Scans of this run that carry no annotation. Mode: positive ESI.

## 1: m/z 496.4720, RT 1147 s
184.197 <100> 478.365 <15> 313.320 <9> 258.132 <4>
419.351 <3> 396.427 <2>

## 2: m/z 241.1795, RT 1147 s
56.949 <100> 55.012 <74> 83.023 <42> 68.981 <42>
223.110 <41> 97.059 <36> 101.110 <33> 185.021 <31>
111.019 <28> 109.017 <27> 95.096 <24> 156.934 <22>
213.169 <20> 199.156 <18> 105.009 <18> 85.048 <15>
138.960 <13> 135.069 <13> 66.962 <13> 100.030 <13>
194.990 <13> 81.039 <13>

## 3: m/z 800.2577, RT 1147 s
685.166 <100> 684.130 <32> 183.996 <15> 613.043 <14>
280.204 <13> 81.050 <11> 83.029 <8> 783.512 <8>
150.173 <6> 557.254 <6> 511.022 <6> 148.983 <6>
284.234 <6> 95.057 <5> 599.115 <5> 123.163 <5>
699.258 <5> 310.303 <5> 102.017 <5> 411.281 <5>
570.809 <5> 200.927 <5>

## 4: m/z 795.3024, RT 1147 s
184.138 <100> 437.164 <72> 81.017 <63> 123.138 <58>
201.136 <49> 413.265 <38> 777.645 <33> 166.138 <33>
489.857 <32> 777.050 <28> 317.115 <23> 612.889 <23>
405.172 <22> 161.009 <18> 636.386 <18> 706.525 <17>
492.041 <17> 737.483 <17> 588.681 <16> 749.669 <15>
183.831 <15> 567.234 <15>

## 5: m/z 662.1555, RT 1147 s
184.127 <100> 510.891 <69> 81.026 <60> 537.960 <59>
619.852 <59> 123.123 <45> 453.844 <33> 495.779 <32>
468.674 <30> 426.689 <25> 524.900 <23> 166.146 <22>
482.811 <19> 496.083 <18> 411.971 <18> 66.907 <18>
202.089 <16> 620.290 <16> 399.925 <13> 383.767 <13>
398.793 <10> 161.022 <10>

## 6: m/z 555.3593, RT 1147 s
341.329 <100> 499.274 <64> 414.269 <63> 457.288 <55>
340.350 <54> 401.270 <52> 443.272 <36> 293.075 <30>
441.280 <20> 413.281 <19> 123.155 <17> 513.320 <13>
355.266 <9> 216.069 <9> 284.245 <8> 349.187 <7>
283.228 <7> 300.182 <5> 367.348 <5> 385.207 <5>
81.013 <5> 301.140 <4>

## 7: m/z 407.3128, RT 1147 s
351.233 <100> 295.203 <58> 56.990 <26> 389.268 <24>
239.038 <18> 97.082 <13> 95.119 <12> 83.058 <11>
81.048 <9> 361.247 <9> 165.038 <8> 109.075 <8>
323.308 <8> 68.957 <7> 126.984 <6> 371.247 <6>
343.256 <6> 193.130 <5> 347.126 <5> 277.130 <5>
137.080 <5> 70.988 <5>

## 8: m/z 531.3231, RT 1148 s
475.292 <100> 419.275 <67> 325.295 <39> 269.048 <18>
119.105 <12> 184.008 <10> 363.165 <9> 212.998 <8>
513.462 <6> 185.117 <6> 105.138 <4> 418.875 <4>
474.824 <4> 457.300 <4> 383.216 <3> 401.317 <3>
185.971 <2> 365.304 <2> 133.015 <2> 202.225 <1>
419.902 <1> 165.052 <1>

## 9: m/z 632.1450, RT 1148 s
490.133 <100> 68.914 <36> 534.230 <19> 533.815 <17>
327.249 <13> 74.043 <9> 128.125 <9> 328.308 <8>
588.195 <8> 104.098 <8> 550.076 <8> 184.032 <7>
111.102 <6> 439.441 <6> 357.815 <6> 172.114 <6>
414.166 <5> 169.041 <5> 424.877 <5> 534.802 <4>
423.991 <4> 154.088 <4>

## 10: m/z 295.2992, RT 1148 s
225.004 <100> 91.041 <22> 73.075 <20> 57.008 <17>
227.020 <16> 221.186 <5> 95.057 <5> 109.137 <4>
239.099 <4> 249.190 <4> 81.058 <4> 137.081 <4>
277.246 <3> 123.132 <3> 85.059 <3> 69.065 <3>
97.072 <3> 133.085 <3> 175.115 <3> 71.039 <2>
161.040 <2> 193.133 <2>

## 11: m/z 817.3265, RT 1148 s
184.107 <100> 87.064 <40> 95.121 <39> 121.099 <36>
137.087 <29> 129.930 <27> 83.061 <26> 96.977 <26>
266.028 <23> 81.009 <20> 518.748 <20> 107.095 <19>
273.001 <17> 278.286 <15> 83.966 <15> 112.065 <14>
125.106 <14> 167.019 <14> 123.163 <14> 280.045 <13>
70.011 <13> 119.128 <13>

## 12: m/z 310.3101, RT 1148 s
239.019 <100> 221.132 <66> 91.082 <25> 224.811 <19>
225.113 <16> 68.945 <12> 82.957 <12> 73.020 <11>
56.932 <11> 97.052 <10> 109.094 <10> 95.067 <9>
71.076 <9> 81.005 <9> 85.048 <8> 293.299 <7>
255.267 <7> 135.108 <7> 111.000 <7> 237.145 <6>
121.127 <5> 213.106 <5>

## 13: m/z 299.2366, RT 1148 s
281.166 <100> 57.062 <70> 69.026 <44> 95.007 <43>
80.988 <42> 71.088 <42> 282.994 <41> 109.148 <32>
82.990 <32> 97.102 <26> 85.041 <20> 187.081 <19>
111.062 <19> 54.946 <18> 284.937 <17> 158.956 <15>
211.142 <15> 121.115 <15> 133.111 <15> 253.030 <14>
173.056 <14> 145.106 <14>

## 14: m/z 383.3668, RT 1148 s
356.805 <100> 95.111 <45> 56.911 <39> 71.058 <31>
338.360 <30> 83.059 <21> 58.943 <19> 302.263 <18>
357.345 <16> 97.075 <15> 366.187 <15> 201.868 <14>
102.045 <14> 143.058 <13> 174.842 <13> 69.088 <11>
145.105 <11> 85.008 <10> 148.876 <10> 367.309 <10>
72.031 <10> 334.674 <10>

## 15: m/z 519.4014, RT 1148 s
519.407 <100> 158.971 <82> 382.355 <74> 159.984 <21>
460.246 <21> 381.319 <18> 239.168 <15> 123.141 <13>
104.134 <13> 501.471 <12> 83.086 <11> 299.061 <9>
266.196 <7> 463.393 <5> 105.110 <4> 344.927 <4>
265.160 <3> 117.090 <3> 483.407 <3> 459.202 <3>
146.995 <3> 149.006 <3>

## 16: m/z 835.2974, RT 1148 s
184.068 <100> 356.736 <75> 468.831 <48> 279.255 <47>
427.096 <28> 81.021 <26> 73.916 <24> 384.930 <24>
525.878 <24> 440.874 <20> 357.129 <19> 355.184 <18>
356.085 <18> 111.077 <16> 399.732 <15> 185.067 <15>
426.718 <15> 83.101 <14> 211.126 <13> 514.818 <13>
239.028 <13> 367.141 <12>

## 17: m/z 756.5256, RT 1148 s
184.020 <100> 368.432 <82> 571.624 <18> 311.222 <11>
123.150 <11> 328.385 <7> 119.101 <7> 235.183 <7>
95.115 <6> 414.417 <6> 365.289 <6> 369.082 <5>
394.460 <5> 101.992 <4> 73.047 <3> 573.402 <3>
240.269 <3> 367.811 <3> 267.236 <3> 478.414 <3>
273.209 <3> 581.806 <3>

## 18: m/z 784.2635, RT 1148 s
184.132 <100> 262.288 <98> 306.173 <89> 138.053 <45>
267.283 <42> 394.376 <41> 263.237 <40> 393.380 <36>
280.255 <31> 414.401 <20> 413.343 <20> 95.065 <18>
310.345 <14> 766.337 <13> 81.077 <10> 286.254 <10>
278.287 <9> 109.129 <8> 266.293 <7> 185.042 <7>
740.395 <7> 100.029 <7>

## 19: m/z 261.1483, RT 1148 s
149.000 <100> 56.975 <93> 233.151 <88> 219.037 <82>
243.112 <68> 95.074 <59> 159.932 <53> 163.116 <53>
121.081 <51> 135.152 <50> 205.200 <49> 109.095 <30>
107.097 <27> 201.142 <26> 174.970 <26> 145.072 <25>
96.998 <25> 112.070 <25> 68.947 <24> 104.909 <24>
191.058 <22> 171.081 <21>

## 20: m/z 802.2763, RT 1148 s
413.317 <100> 281.226 <30> 280.175 <18> 307.287 <13>
301.136 <9> 263.234 <7> 138.055 <5> 306.301 <5>
785.327 <5> 262.232 <3> 264.176 <2> 325.241 <2>
80.973 <1> 281.937 <1> 184.043 <1> 139.064 <1>

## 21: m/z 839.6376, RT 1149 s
449.368 <100> 184.126 <46> 413.250 <31> 185.005 <8>
123.128 <3> 300.907 <3> 337.133 <2> 768.692 <2>
124.861 <2> 722.461 <2> 539.159 <1> 780.603 <1>
368.413 <1> 414.087 <1> 83.015 <1> 393.467 <1>
386.273 <1> 482.041 <1> 154.965 <1> 497.546 <1>
357.914 <1> 86.951 <1>

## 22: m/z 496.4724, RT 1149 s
184.061 <100> 104.098 <63> 397.420 <53> 185.120 <27>
105.119 <19> 479.424 <18> 396.363 <13> 441.304 <8>
340.330 <7> 357.328 <6> 86.062 <6> 82.986 <5>
356.326 <4> 339.289 <3> 111.118 <3> 461.414 <3>
314.297 <3> 61.990 <2> 123.076 <2> 175.120 <2>
97.103 <2> 100.135 <2>

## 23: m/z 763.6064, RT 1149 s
763.612 <100> 393.369 <82> 184.104 <24> 745.361 <15>
489.805 <13> 327.223 <8> 241.155 <8> 490.265 <8>
533.917 <7> 639.607 <7> 267.172 <7> 69.069 <6>
491.128 <6> 689.118 <6> 419.376 <5> 394.087 <5>
266.796 <5> 534.278 <5> 405.282 <4> 83.001 <4>
480.407 <4> 186.116 <4>

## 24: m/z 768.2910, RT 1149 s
310.246 <100> 184.079 <30> 95.061 <19> 109.109 <16>
83.013 <12> 97.088 <10> 81.038 <9> 123.157 <7>
249.186 <7> 111.068 <6> 68.978 <5> 292.256 <4>
267.208 <4> 185.066 <4> 137.125 <4> 71.002 <3>
150.962 <2> 310.846 <2> 165.098 <2> 85.090 <2>
485.690 <2> 102.078 <1>

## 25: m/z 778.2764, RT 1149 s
142.026 <100> 183.970 <97> 517.475 <61> 744.199 <57>
719.647 <53> 719.097 <51> 581.858 <50> 111.060 <50>
429.820 <45> 609.098 <44> 513.919 <44> 381.402 <43>
545.777 <43> 80.998 <43> 387.937 <42> 147.084 <41>
582.263 <41> 546.191 <37> 480.839 <36> 491.304 <36>
580.808 <31> 449.313 <31>

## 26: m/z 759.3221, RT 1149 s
286.323 <100> 184.058 <74> 742.298 <27> 185.021 <9>
299.105 <8> 300.038 <8> 415.984 <6> 149.007 <5>
359.034 <4> 281.075 <4> 430.050 <3> 239.002 <3>
359.917 <3> 356.117 <3> 166.996 <2> 415.158 <2>
429.185 <2> 285.902 <2> 104.064 <2> 354.987 <2>
238.254 <2> 327.289 <2>

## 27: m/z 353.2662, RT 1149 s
56.985 <100> 297.098 <65> 241.097 <61> 98.980 <34>
83.054 <30> 95.109 <29> 335.216 <27> 97.077 <25>
69.029 <24> 80.997 <24> 109.145 <20> 111.058 <20>
123.103 <20> 55.022 <19> 149.116 <17> 100.010 <17>
71.019 <16> 121.156 <14> 317.181 <14> 293.103 <13>
246.987 <12> 135.163 <12>

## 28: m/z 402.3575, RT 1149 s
98.971 <100> 225.041 <22> 295.084 <14> 239.011 <14>
221.081 <10> 313.149 <9> 299.060 <6> 54.997 <5>
149.013 <4> 167.022 <4> 227.065 <4> 81.082 <3>
384.308 <2> 269.071 <2> 91.050 <2> 72.964 <2>
202.108 <2> 97.115 <2> 123.062 <2> 293.200 <1>
367.298 <1> 281.001 <1>

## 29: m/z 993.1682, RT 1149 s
620.896 <100> 149.035 <84> 538.865 <71> 511.889 <53>
384.753 <50> 623.064 <45> 496.893 <45> 427.834 <33>
525.908 <26> 495.869 <21> 578.924 <20> 514.796 <19>
498.939 <19> 619.901 <18> 399.718 <18> 557.982 <16>
468.940 <16> 510.919 <15> 469.745 <15> 497.265 <14>
483.321 <13> 691.126 <12>

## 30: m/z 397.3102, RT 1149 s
95.093 <100> 119.083 <96> 83.093 <88> 81.102 <80>
109.125 <71> 341.288 <69> 123.104 <68> 97.108 <66>
340.287 <52> 56.967 <51> 69.051 <49> 111.106 <43>
361.298 <40> 327.240 <35> 285.167 <32> 85.013 <31>
137.131 <30> 67.061 <29> 333.165 <28> 121.127 <25>
379.413 <22> 132.996 <22>

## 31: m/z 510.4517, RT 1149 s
104.128 <100> 184.068 <79> 85.017 <68> 492.417 <27>
475.542 <12> 451.370 <11> 86.121 <10> 59.985 <9>
450.314 <7> 493.393 <7> 142.053 <6> 327.195 <6>
384.727 <5> 124.963 <4> 474.511 <4> 149.059 <4>
111.146 <4> 95.088 <3> 81.064 <3> 297.812 <3>
69.046 <3> 453.834 <3>

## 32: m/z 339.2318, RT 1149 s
283.176 <100> 175.069 <30> 56.979 <24> 83.077 <21>
69.044 <20> 97.113 <17> 188.939 <16> 95.001 <15>
171.020 <14> 109.034 <14> 184.958 <13> 71.059 <13>
81.024 <13> 321.281 <13> 111.074 <12> 121.027 <10>
199.063 <10> 135.044 <9> 66.999 <9> 54.956 <8>
85.046 <8> 123.120 <8>

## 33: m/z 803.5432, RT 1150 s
413.303 <100> 281.259 <27> 280.304 <15> 307.228 <9>
263.137 <6> 301.078 <5> 306.223 <5> 785.307 <4>
138.129 <3> 264.182 <2> 262.290 <2> 184.106 <1>
325.398 <1> 139.046 <1> 95.076 <1>

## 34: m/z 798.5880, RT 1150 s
149.017 <100> 166.974 <36> 184.098 <32> 71.009 <16>
279.316 <5> 413.326 <3> 85.997 <3> 278.978 <2>
391.260 <2> 294.234 <2> 185.077 <1> 195.096 <1>
247.875 <1> 494.403 <1>

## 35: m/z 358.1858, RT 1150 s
99.067 <100> 269.186 <15> 115.036 <7> 177.144 <5>
225.077 <5> 56.986 <4> 80.993 <2> 116.082 <2>
191.013 <2> 71.096 <2> 73.010 <1> 239.089 <1>
83.019 <1> 87.062 <1> 133.160 <1> 95.037 <1>

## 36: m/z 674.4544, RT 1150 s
156.085 <100> 200.187 <75> 674.461 <47> 100.092 <39>
142.118 <30> 170.129 <21> 138.129 <9> 81.055 <5>
72.020 <5> 574.364 <4> 82.064 <4> 116.153 <3>
184.040 <2> 144.103 <2> 405.219 <2> 93.054 <2>
200.840 <2> 70.007 <1> 501.357 <1> 78.980 <1>
123.069 <1> 158.070 <1>

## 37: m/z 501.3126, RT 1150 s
389.196 <100> 445.291 <95> 333.204 <26> 159.001 <14>
381.384 <10> 74.027 <5> 277.071 <5> 483.445 <5>
445.943 <3> 95.124 <3> 56.954 <2> 68.994 <2>
123.136 <2> 465.319 <2> 170.067 <2> 135.028 <1>
371.110 <1> 102.094 <1> 121.127 <1> 109.144 <1>
360.359 <1> 247.146 <1>

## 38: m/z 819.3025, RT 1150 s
280.301 <100> 306.273 <39> 784.282 <24> 263.201 <12>
138.044 <10> 184.007 <9> 262.160 <8> 324.281 <8>
95.032 <6> 449.529 <6> 574.192 <5> 281.349 <5>
801.374 <4> 80.978 <4> 299.054 <3> 760.140 <3>
496.778 <3> 560.113 <3> 123.110 <3> 300.139 <3>
99.960 <3> 167.145 <3>

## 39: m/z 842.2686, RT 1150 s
712.096 <100> 684.064 <86> 572.054 <84> 184.110 <59>
569.942 <23> 824.205 <20> 626.050 <20> 597.846 <19>
671.925 <15> 698.030 <14> 598.178 <14> 628.033 <14>
641.891 <13> 585.158 <13> 824.579 <13> 321.392 <12>
711.720 <12> 613.338 <11> 249.025 <11> 654.212 <10>
658.213 <10> 350.420 <10>

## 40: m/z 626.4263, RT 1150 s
626.432 <100> 368.342 <62> 239.096 <32> 436.354 <28>
225.012 <28> 123.080 <21> 221.036 <20> 240.914 <18>
295.170 <18> 227.030 <17> 371.137 <15> 298.959 <14>
223.064 <13> 149.038 <12> 198.073 <12> 297.100 <11>
166.959 <11> 80.973 <10> 222.072 <8> 240.118 <8>
225.963 <8> 296.163 <7>

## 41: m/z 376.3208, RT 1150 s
341.334 <100> 376.325 <25> 56.987 <24> 95.103 <22>
267.307 <21> 97.114 <18> 109.110 <16> 70.982 <15>
85.107 <14> 80.988 <14> 285.187 <12> 83.085 <11>
123.087 <10> 67.031 <8> 202.128 <5> 249.242 <5>
69.040 <5> 137.160 <4> 171.036 <3> 99.073 <3>
143.063 <3> 311.288 <3>

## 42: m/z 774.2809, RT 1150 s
311.225 <100> 310.303 <51> 82.988 <15> 109.108 <14>
81.027 <13> 123.130 <11> 184.028 <11> 96.035 <9>
250.268 <8> 509.874 <7> 111.094 <6> 68.985 <5>
249.265 <5> 84.096 <4> 268.210 <4> 98.007 <4>
267.247 <4> 467.877 <4> 425.698 <4> 714.919 <3>
137.143 <3> 715.261 <3>

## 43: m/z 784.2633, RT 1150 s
184.039 <100> 263.252 <23> 307.243 <16> 185.022 <13>
661.459 <10> 267.296 <10> 95.059 <9> 394.268 <9>
138.120 <9> 306.142 <8> 268.154 <7> 281.067 <6>
280.174 <5> 139.003 <5> 662.167 <4> 449.329 <4>
661.806 <4> 152.143 <4> 111.041 <4> 287.333 <4>
311.328 <4> 414.197 <4>

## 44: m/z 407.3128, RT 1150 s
353.256 <100> 381.331 <91> 325.215 <64> 228.980 <57>
297.215 <38> 271.115 <34> 95.089 <21> 269.231 <19>
241.043 <17> 391.208 <15> 80.991 <14> 83.057 <14>
109.068 <12> 111.078 <12> 123.091 <12> 97.073 <11>
147.080 <11> 71.035 <10> 135.150 <10> 151.056 <9>
121.130 <9> 373.201 <9>

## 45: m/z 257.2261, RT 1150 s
57.008 <100> 201.130 <22> 133.166 <7> 95.092 <6>
108.017 <6> 173.128 <5> 69.093 <5> 239.132 <4>
145.130 <3> 54.933 <3> 187.138 <3> 159.110 <3>
175.078 <3> 183.036 <3> 147.001 <3> 81.078 <3>
119.083 <3> 161.043 <3> 83.057 <3> 211.156 <2>
149.046 <2> 105.050 <2>

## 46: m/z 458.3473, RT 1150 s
347.182 <100> 403.256 <93> 225.038 <82> 199.127 <66>
299.048 <64> 239.040 <58> 148.925 <55> 381.330 <49>
221.105 <41> 167.023 <40> 158.971 <26> 284.906 <26>
127.131 <22> 291.208 <20> 382.265 <19> 313.251 <18>
202.131 <17> 94.971 <16> 146.935 <15> 441.315 <15>
295.003 <15> 226.987 <14>

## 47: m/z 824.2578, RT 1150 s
184.007 <100> 567.862 <23> 327.304 <15> 568.195 <11>
184.956 <11> 341.155 <9> 80.908 <9> 806.478 <8>
83.004 <7> 461.239 <6> 470.667 <6> 308.249 <6>
209.121 <6> 353.872 <5> 480.021 <5> 624.429 <5>
641.702 <5> 449.087 <5> 85.981 <5> 186.138 <5>
205.030 <5> 95.130 <5>

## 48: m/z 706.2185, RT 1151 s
490.023 <100> 184.121 <87> 688.182 <66> 534.054 <39>
69.003 <31> 97.057 <30> 83.111 <25> 73.954 <18>
644.257 <18> 228.177 <17> 210.048 <14> 110.960 <14>
490.515 <13> 534.571 <11> 359.045 <10> 140.134 <9>
224.969 <9> 379.110 <8> 126.004 <7> 431.275 <6>
519.347 <6> 370.050 <6>

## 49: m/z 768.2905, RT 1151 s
184.017 <100> 311.288 <35> 310.250 <18> 486.125 <14>
83.038 <11> 185.077 <10> 413.166 <9> 97.009 <8>
137.065 <7> 586.564 <6> 267.230 <6> 95.100 <6>
123.085 <6> 725.444 <6> 108.999 <6> 486.942 <5>
104.031 <5> 384.990 <5> 381.267 <4> 645.810 <4>
351.018 <4> 86.082 <4>

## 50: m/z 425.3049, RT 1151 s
369.201 <100> 313.101 <60> 397.296 <55> 271.270 <51>
299.183 <48> 56.969 <40> 257.187 <38> 341.255 <33>
203.179 <25> 407.331 <25> 327.286 <18> 68.988 <15>
285.189 <12> 109.092 <12> 165.085 <11> 111.107 <11>
95.112 <10> 167.180 <9> 83.023 <9> 139.131 <9>
85.068 <9> 71.016 <8>

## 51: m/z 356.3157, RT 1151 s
72.004 <100> 286.082 <61> 56.960 <51> 73.003 <32>
103.988 <31> 285.063 <22> 71.033 <21> 244.163 <20>
300.169 <19> 85.075 <17> 95.010 <14> 82.981 <13>
96.990 <13> 123.142 <13> 92.038 <11> 338.265 <11>
81.038 <10> 73.972 <10> 69.014 <10> 90.071 <9>
161.024 <9> 269.966 <9>

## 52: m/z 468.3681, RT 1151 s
202.172 <100> 141.130 <20> 368.344 <16> 93.081 <5>
174.090 <4> 184.062 <4> 123.063 <4> 311.357 <3>
104.138 <2> 89.067 <2> 95.022 <2> 133.036 <2>
450.333 <1> 102.019 <1> 105.041 <1> 100.033 <1>
433.301 <1> 85.050 <1> 56.956 <1>

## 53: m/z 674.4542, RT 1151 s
156.110 <100> 200.194 <62> 157.077 <55> 184.106 <52>
100.066 <50> 201.227 <45> 142.054 <35> 143.138 <23>
202.109 <19> 170.137 <16> 171.185 <15> 81.019 <15>
101.133 <15> 138.072 <13> 158.088 <10> 72.069 <7>
576.320 <6> 82.094 <5> 162.907 <5> 116.139 <4>
95.019 <4> 341.389 <4>

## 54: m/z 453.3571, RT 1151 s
417.374 <100> 95.083 <50> 66.987 <47> 397.277 <45>
435.395 <35> 85.059 <34> 109.115 <34> 97.062 <29>
83.057 <26> 149.049 <26> 71.023 <25> 113.138 <24>
56.949 <24> 121.059 <22> 399.363 <22> 69.018 <19>
111.096 <18> 123.073 <16> 135.069 <13> 125.075 <12>
341.140 <11> 137.077 <9>

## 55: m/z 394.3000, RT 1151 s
151.045 <100> 150.008 <86> 148.944 <61> 56.945 <33>
71.014 <31> 152.020 <24> 85.061 <18> 72.066 <17>
83.049 <17> 57.960 <14> 69.046 <11> 376.259 <10>
169.011 <10> 97.072 <9> 156.040 <7> 109.134 <7>
338.286 <7> 133.139 <6> 123.133 <6> 195.054 <6>
166.975 <6> 366.243 <6>

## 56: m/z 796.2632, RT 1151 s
184.012 <100> 613.518 <47> 737.283 <13> 86.066 <9>
737.598 <8> 413.333 <4> 381.035 <4> 481.161 <4>
280.242 <4> 154.024 <3> 300.309 <3> 182.999 <3>
778.189 <3> 778.542 <3> 666.564 <3> 486.135 <3>
696.676 <3> 498.013 <3> 606.136 <2> 200.120 <2>
759.888 <2> 504.436 <2>

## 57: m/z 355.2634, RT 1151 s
285.061 <100> 91.046 <69> 72.970 <65> 57.002 <53>
243.026 <30> 299.260 <21> 268.949 <18> 95.104 <17>
81.009 <13> 249.152 <12> 123.110 <12> 267.128 <10>
97.121 <10> 70.972 <10> 165.026 <9> 69.011 <8>
187.086 <8> 83.111 <8> 337.082 <8> 111.097 <7>
277.162 <6> 215.146 <6>

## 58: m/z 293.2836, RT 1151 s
221.056 <100> 161.101 <42> 56.992 <35> 203.257 <26>
123.042 <25> 80.986 <21> 85.057 <19> 175.107 <17>
202.882 <15> 157.076 <15> 124.066 <15> 164.932 <14>
95.032 <14> 277.050 <12> 113.074 <11> 82.056 <10>
171.115 <10> 100.999 <10> 109.029 <9> 178.983 <9>
86.058 <8> 97.084 <8>

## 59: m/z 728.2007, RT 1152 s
184.131 <100> 710.299 <48> 643.823 <36> 598.194 <34>
693.430 <33> 272.261 <32> 456.953 <29> 354.357 <29>
83.043 <26> 80.988 <25> 353.105 <21> 243.075 <20>
376.133 <19> 476.223 <18> 417.042 <17> 355.138 <17>
133.032 <17> 498.043 <17> 415.204 <16> 692.439 <16>
534.773 <15> 483.243 <15>

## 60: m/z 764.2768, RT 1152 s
184.019 <100> 407.166 <70> 482.923 <52> 340.366 <48>
327.231 <46> 86.029 <45> 104.045 <38> 123.031 <37>
729.356 <36> 674.008 <33> 631.002 <32> 555.216 <32>
604.830 <30> 81.003 <30> 605.777 <29> 442.435 <27>
482.234 <27> 671.157 <26> 719.455 <25> 483.346 <25>
705.124 <22> 705.552 <22>

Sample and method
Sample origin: Homo sapiens
MS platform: Orbitrap Eclipse
Study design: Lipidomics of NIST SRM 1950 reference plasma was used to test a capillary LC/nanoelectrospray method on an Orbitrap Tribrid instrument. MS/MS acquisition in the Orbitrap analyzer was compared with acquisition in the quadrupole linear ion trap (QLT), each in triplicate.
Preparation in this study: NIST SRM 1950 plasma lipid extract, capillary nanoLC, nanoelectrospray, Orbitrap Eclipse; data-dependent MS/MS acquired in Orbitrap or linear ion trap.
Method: MS/MS in quadrupole linear ion trap
Material: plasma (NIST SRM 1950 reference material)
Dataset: Maximizing MS/MS Acquisition for Lipidomics Using Capillary Separation and Orbitrap Tribrid Mass Spectrometer
Keywords: lipidomics, nanoLC, tribrid instrument
